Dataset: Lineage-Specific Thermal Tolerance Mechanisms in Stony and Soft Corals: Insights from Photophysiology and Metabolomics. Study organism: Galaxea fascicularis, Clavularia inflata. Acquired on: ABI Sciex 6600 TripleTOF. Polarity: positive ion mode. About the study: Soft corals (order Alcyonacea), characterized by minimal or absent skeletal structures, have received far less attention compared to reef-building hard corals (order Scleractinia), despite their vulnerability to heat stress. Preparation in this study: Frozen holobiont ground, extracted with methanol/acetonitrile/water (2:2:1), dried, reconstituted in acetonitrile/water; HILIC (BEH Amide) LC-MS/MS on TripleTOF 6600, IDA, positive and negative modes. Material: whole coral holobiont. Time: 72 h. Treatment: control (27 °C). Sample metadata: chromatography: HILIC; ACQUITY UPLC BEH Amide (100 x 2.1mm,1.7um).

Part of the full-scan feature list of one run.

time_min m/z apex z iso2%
6.20 932.703 5.5e6 - -
6.20 1082.632 4.9e6 - -
6.20 943.689 4.8e6 - -
6.20 147.115 3.9e6 - -
6.20 752.758 3.3e6 - -
6.20 447.850 2.9e6 1 -
6.20 130.958 2.7e6 - -
6.20 583.810 2.6e6 - -
6.20 824.759 2.6e6 - -
6.20 358.893 2.4e6 - -
6.20 804.732 2.2e6 - -
6.20 871.204 2.2e6 2 -
6.20 381.878 2.1e6 - -
6.20 689.776 2.1e6 - -
6.20 910.721 1.7e6 - -
6.20 953.698 1.6e6 - -
6.20 488.843 1.6e6 - -
6.20 879.720 1.5e6 - -
6.20 530.829 1.4e6 - -
6.20 944.191 1.3e6 - -
6.20 868.729 1.3e6 - -
6.20 994.703 1.3e6 - -
6.20 835.756 1.3e6 - -
6.20 857.738 1.1e6 - -
6.20 878.717 1.1e6 - -
6.20 424.864 1.1e6 - -
6.21 1029.649 3.2e6 - -
6.21 1102.629 2.3e6 - -
6.21 275.914 2.2e6 - -
6.21 420.867 1.8e6 - -
6.21 709.783 1.6e6 - -
6.21 382.879 1.3e6 - -
6.22 352.968 1.2e6 - -
6.24 100.076 9.9e6 - -
6.24 132.102 6.0e6 - -
6.24 329.007 3.4e6 - -
6.25 347.145 1.2e7 1 -
6.25 176.128 1.0e7 1 -
6.25 193.053 6.3e6 - -
6.25 274.126 5.0e6 - -
6.25 215.052 3.4e6 - -
6.25 247.004 3.3e6 - -
6.28 99.044 8.0e6 - -
6.28 126.077 4.9e6 - -
6.28 89.024 1.2e6 - -
6.28 245.150 1.1e6 - -
6.28 701.265 1.1e6 - -
6.28 180.979 1.1e6 - -
6.29 232.168 8.2e6 - -
6.29 114.091 5.0e6 - -
6.29 71.013 1.4e6 - -
6.29 278.140 1.3e6 - -
6.30 80.050 2.0e6 - -
6.31 188.128 8.0e6 1 -
6.31 220.118 7.7e6 - -
6.31 236.149 1.1e6 - -
6.32 238.129 1.2e7 1 -
6.32 234.097 3.3e6 - -
6.32 200.128 1.3e6 - -
6.32 687.249 1.1e6 - -
6.33 122.071 4.6e6 - -
6.33 111.067 3.8e6 - -
6.33 217.154 1.5e6 - -
6.33 177.114 1.1e6 - -
6.34 162.113 1.4e7 - -
6.34 131.034 1.1e7 - -
6.34 101.060 7.9e6 - -
6.34 163.079 7.2e6 - -
6.34 101.071 3.5e6 - -
6.34 125.082 3.1e6 - -
6.34 108.056 2.7e6 - -
6.34 111.055 2.6e6 - -
6.34 296.066 2.5e6 - -
6.34 221.019 1.8e6 - -
6.34 235.093 1.3e6 - -
6.35 130.050 6.9e6 - -
6.35 261.108 6.7e6 1 -
6.35 84.045 6.5e6 - -
6.35 286.151 5.3e6 1 -
6.35 214.006 3.9e6 - -
6.35 239.026 3.3e6 - -
6.35 243.098 2.1e6 - -
6.35 296.009 1.8e6 - -
6.35 303.119 1.8e6 - -
6.35 270.110 1.7e6 - -
6.35 359.963 1.4e6 - -
6.35 319.971 1.3e6 - -
6.36 148.061 1.2e7 1 -
6.36 253.999 1.6e6 - -
6.36 102.055 1.5e6 - -
6.38 175.071 6.6e6 - -
6.38 174.124 4.6e6 1 -
6.38 160.106 1.4e6 - -
6.38 214.144 1.4e6 - -
6.38 163.116 1.3e6 - -
6.39 99.055 5.3e6 - -
6.39 84.056 3.9e6 - -
6.39 190.108 3.2e6 - -
6.39 148.097 2.6e6 - -
6.39 248.095 2.5e6 - -
6.39 147.077 1.8e6 - -
6.39 208.064 1.4e6 - -
6.39 229.119 1.3e6 - -
6.40 110.071 5.0e6 - -
6.40 192.114 4.2e6 - -
6.40 194.127 4.1e6 - -
6.40 282.119 4.1e6 - -
6.40 262.129 3.9e6 - -
6.40 189.124 1.2e6 - -
6.41 276.144 1.2e7 1 -
6.41 270.156 3.3e6 - -
6.41 187.072 2.3e6 - -
6.41 246.117 2.2e6 - -
6.41 289.140 1.3e6 - -
6.41 198.053 1.2e6 - -
6.42 193.120 2.7e6 - -
6.42 190.144 1.6e6 - -
6.42 192.069 1.3e6 - -
6.43 171.076 5.5e6 - -
6.43 192.108 1.5e6 - -
6.43 242.114 1.1e6 - -
6.44 118.086 7.3e6 1 -
6.44 99.055 5.8e6 - -
6.44 205.121 2.2e6 - -
6.44 190.119 1.1e6 - -
6.45 411.010 1.5e6 - -
6.45 303.155 1.1e6 - -
6.46 126.078 8.9e6 - -
6.46 182.079 4.9e6 - -
6.46 184.058 4.8e6 - -
6.46 112.062 4.5e6 - -
6.46 174.113 3.6e6 - -
6.46 203.053 3.2e6 - -
6.49 132.077 1.8e6 - -
6.50 104.107 1.1e7 - -
6.50 126.078 8.7e6 - -
6.50 201.087 5.8e6 - -
6.50 219.109 1.7e6 - -
6.51 122.071 5.9e6 - -
6.51 136.087 2.0e6 - -
6.52 96.056 4.6e6 - -
6.52 554.235 1.9e6 1 -
6.52 415.171 1.7e6 1 -
6.52 666.270 1.7e6 - -
6.52 187.098 1.4e6 - -
6.52 549.219 1.2e6 - -
6.53 371.204 1.1e6 - -
6.54 341.169 1.3e6 - -
6.55 540.219 2.8e6 1 -
6.56 122.071 5.5e6 - -
6.57 261.145 9.3e6 1 -
6.57 322.150 6.7e6 1 -
6.57 241.119 1.4e6 - -
6.58 127.073 1.6e6 - -
6.60 144.102 5.0e6 - -
6.60 158.118 2.6e6 - -
6.60 250.128 1.4e6 - -
6.61 112.062 4.6e6 - -
6.61 273.145 2.0e6 - -
6.62 218.139 2.9e6 - -
6.62 268.139 2.7e6 1 -
6.65 158.093 5.6e6 1 -
6.65 127.073 1.6e6 - -
6.65 247.129 1.6e6 - -
6.66 110.071 4.5e6 - -
6.66 311.116 1.8e6 - -
6.66 91.050 1.8e6 - -
6.68 483.061 2.6e6 1 -
6.68 232.166 1.1e6 - -
6.69 126.078 8.9e6 - -
6.69 104.107 8.5e6 - -
6.71 112.062 4.9e6 - -
6.72 160.088 2.2e6 - -
6.74 160.106 1.1e6 - -
6.76 164.921 3.0e6 - -
6.77 82.065 3.1e6 - -
6.77 382.838 2.4e6 - -
6.77 128.071 2.3e6 - -
6.77 347.145 1.6e6 - -
6.78 126.078 8.6e6 - -
6.78 142.939 4.4e6 - -
6.78 480.793 2.0e6 - -
6.78 404.820 1.7e6 - -
6.78 502.772 1.7e6 - -
6.78 401.869 1.6e6 - -
6.78 376.820 1.5e6 - -
6.78 297.897 1.4e6 - -
6.78 281.920 1.2e6 - -
6.78 524.757 1.1e6 - -
6.78 378.853 1.1e6 - -
6.78 475.837 1.1e6 - -
6.79 202.997 2.9e6 1 -
6.79 218.975 1.7e6 - -
6.79 426.802 1.3e6 - -
6.81 284.870 1.0e7 - -
6.81 194.118 1.2e6 - -
6.81 445.833 1.1e6 - -
6.82 546.753 2.7e6 - -
6.82 808.625 1.4e6 - -
6.82 540.734 1.2e6 - -
6.83 126.078 1.0e7 - -
6.83 303.902 4.2e6 1 13
6.83 524.771 3.2e6 - -
6.83 502.788 2.6e6 - -
6.83 786.645 1.9e6 - -
6.83 764.663 1.9e6 - -
6.83 319.880 1.8e6 - -
6.83 497.833 1.6e6 - -
6.83 200.093 1.5e6 - -
6.83 188.093 1.5e6 - -
6.83 137.082 1.4e6 - -
6.83 259.937 1.4e6 - -
6.83 344.929 1.4e6 - -
6.83 321.913 1.4e6 - -
6.83 759.711 1.1e6 - -
6.84 209.048 1.3e7 1 6
6.84 99.055 6.1e6 - -
6.84 236.113 5.3e6 1 -
6.84 262.075 1.2e6 - -
6.84 389.203 1.1e6 - -
6.85 176.093 1.9e6 - -
6.86 325.884 2.0e6 - -
6.87 306.852 2.7e6 - -
6.89 491.224 3.8e6 1 -
6.91 295.129 7.0e6 1 -
6.92 126.078 8.8e6 - -
6.92 665.267 5.5e6 1 -
6.92 679.283 4.8e6 1 -
6.92 264.090 4.6e6 - -
6.92 549.219 1.6e6 - -
6.92 383.145 1.4e6 - -
6.92 397.161 1.3e6 - -
6.92 790.314 1.2e6 - -
6.92 297.185 1.1e6 - -
6.98 162.103 1.5e6 - -
7.02 439.143 1.0e7 1 -
7.03 679.283 2.8e6 - -
7.08 182.079 6.4e6 1 -
7.09 126.078 9.7e6 - -
7.09 112.087 1.8e6 - -
7.09 123.055 1.5e6 - -
7.09 123.067 1.5e6 - -
7.10 247.004 2.5e6 - -
7.10 329.007 1.9e6 - -
7.10 174.078 1.4e6 - -
7.12 122.071 6.4e6 - -
7.12 112.062 5.3e6 - -
7.13 128.954 1.5e6 - -
7.24 344.984 1.1e6 - -
7.25 126.078 8.7e6 - -
7.26 262.982 1.6e6 - -
7.28 112.062 5.1e6 - -
7.28 414.198 2.8e6 1 -
7.33 126.078 9.0e6 - -
7.34 112.062 4.9e6 - -
7.38 160.100 2.0e6 - -
7.39 126.078 9.0e6 - -
7.47 146.081 1.3e7 - -
7.53 247.096 1.8e6 2 -
7.55 126.078 9.4e6 - -
7.56 112.062 4.8e6 - -
7.63 146.081 1.2e7 - -
7.63 112.062 5.0e6 - -
7.64 126.078 9.1e6 - -
7.64 151.035 1.3e6 - -
7.71 126.078 9.1e6 - -
7.71 404.993 1.3e6 - -
7.85 126.078 9.8e6 - -
7.91 112.062 4.9e6 - -
7.94 146.081 1.0e7 - -
7.99 112.062 4.8e6 - -
8.01 146.081 1.1e7 - -
8.01 126.078 8.8e6 - -
8.07 165.051 1.2e7 1 -
8.08 140.002 8.2e6 - -
8.08 144.033 1.1e6 - -
8.09 322.990 1.5e6 - -
8.10 146.081 1.2e7 - -
8.10 181.028 3.5e6 - -
8.10 160.090 1.1e6 - -
8.15 126.078 8.9e6 - -
8.16 112.062 4.9e6 - -
8.16 167.049 1.9e6 - -
8.21 146.081 1.2e7 - -
8.22 126.078 9.0e6 - -
8.22 112.062 5.3e6 - -
8.25 166.051 1.3e6 - -
8.29 116.046 1.4e6 - -
8.30 126.078 9.2e6 - -
8.35 442.748 2.0e6 2 -
8.39 112.062 4.3e6 - -
8.43 112.062 4.3e6 - -
8.45 183.062 1.8e6 - -
8.48 124.025 5.8e6 - -
8.53 203.150 2.9e6 - -
8.56 126.078 8.9e6 - -
8.56 112.062 4.4e6 - -
8.62 126.078 8.4e6 - -
8.63 371.265 2.8e6 1 -
8.68 221.655 1.4e6 2 -
8.69 126.078 9.0e6 - -
8.69 112.062 4.8e6 - -
8.73 189.160 1.4e7 1 -
8.74 142.035 6.5e6 1 -
8.74 98.976 1.9e6 - -
8.77 126.078 8.9e6 - -
8.79 112.062 4.7e6 - -
8.82 112.062 5.0e6 - -
8.86 158.012 1.6e6 - -
8.89 170.092 2.6e6 - -
8.90 126.078 9.2e6 - -
8.94 321.913 2.7e6 - -
8.96 112.062 4.9e6 - -
9.00 101.035 1.6e6 - -
9.01 126.078 8.7e6 - -
9.01 112.062 4.7e6 - -
9.08 126.078 8.4e6 - -
9.13 112.062 4.6e6 - -
9.20 126.078 8.7e6 - -
9.27 126.078 8.8e6 - -
9.31 144.982 2.0e6 - -
9.34 277.110 7.8e6 1 4
9.34 179.074 6.8e6 1 -
9.34 99.044 4.6e6 1 -
9.34 139.059 1.2e6 - -
9.36 126.078 8.8e6 - -
9.36 117.055 2.4e6 - -
9.37 171.066 2.7e6 2 -
9.38 112.062 4.4e6 1 -
9.42 126.078 9.1e6 - -
9.48 126.078 8.9e6 - -
9.48 112.062 4.8e6 - -
9.50 118.086 6.2e6 - -
9.57 112.062 4.6e6 - -
9.61 146.118 1.4e6 - -
9.69 112.062 4.6e6 - -
9.70 126.078 9.3e6 - -
9.72 118.086 6.2e6 - -
9.74 126.078 9.4e6 - -
9.93 128.954 1.5e6 - -
9.97 83.061 1.2e7 - -
9.97 110.071 7.0e6 - -
10.04 112.062 6.2e6 1 -
10.07 126.078 1.1e7 - -
10.10 679.283 6.7e6 1 10
10.10 665.267 5.8e6 1 9
10.10 562.374 3.7e6 1 -
10.10 790.314 2.1e6 1 -
10.11 410.233 1.5e6 - -
10.13 600.365 4.0e6 1 -
10.13 583.340 2.7e6 1 -
10.13 658.371 2.4e6 1 -
10.13 804.330 2.4e6 1 -
10.13 414.264 2.4e6 - -
10.13 581.323 2.4e6 - -
10.13 415.171 2.3e6 - -
10.13 412.249 2.1e6 1 -
10.13 783.418 2.0e6 1 -
10.13 725.414 1.9e6 - -
10.13 540.219 1.9e6 - -
10.13 299.201 1.7e6 - -
10.13 554.235 1.6e6 - -
10.13 582.321 1.6e6 - -
10.13 429.187 1.5e6 - -
10.13 426.358 1.4e6 - -
10.13 457.270 1.4e6 - -
10.13 585.366 1.4e6 - -
10.13 349.274 1.3e6 - -
10.13 297.185 1.3e6 - -
10.13 799.412 1.2e6 - -
10.13 496.340 1.2e6 - -
10.13 674.365 1.1e6 - -
10.13 383.145 1.1e6 - -
10.14 298.274 4.7e6 - -
10.14 280.263 2.3e6 1 -
10.14 320.256 1.8e6 - -
10.14 274.274 1.3e6 - -
10.14 296.258 1.1e6 - -
10.16 312.253 1.1e6 - -
10.21 126.078 1.3e7 - -
10.22 151.035 3.0e6 - -
10.23 99.055 1.1e7 - -
10.23 96.056 9.3e6 - -
10.23 97.076 8.9e6 - -
10.23 125.082 8.2e6 - -
10.23 111.067 8.0e6 - -
10.27 128.954 1.2e6 - -
10.31 104.107 1.3e6 - -
10.39 112.062 6.3e6 - -
10.44 96.056 1.5e7 - -
10.44 111.067 1.3e7 - -
10.48 165.991 1.1e6 - -
10.55 140.986 1.1e6 - -
10.60 126.078 1.5e7 - -
10.68 126.078 1.5e7 - -
11.08 126.078 1.4e7 - -
11.21 111.067 1.2e7 - -
11.31 125.082 1.5e7 - -
11.56 125.082 1.5e7 - -
11.56 96.056 1.4e7 - -
11.56 111.067 1.2e7 - -
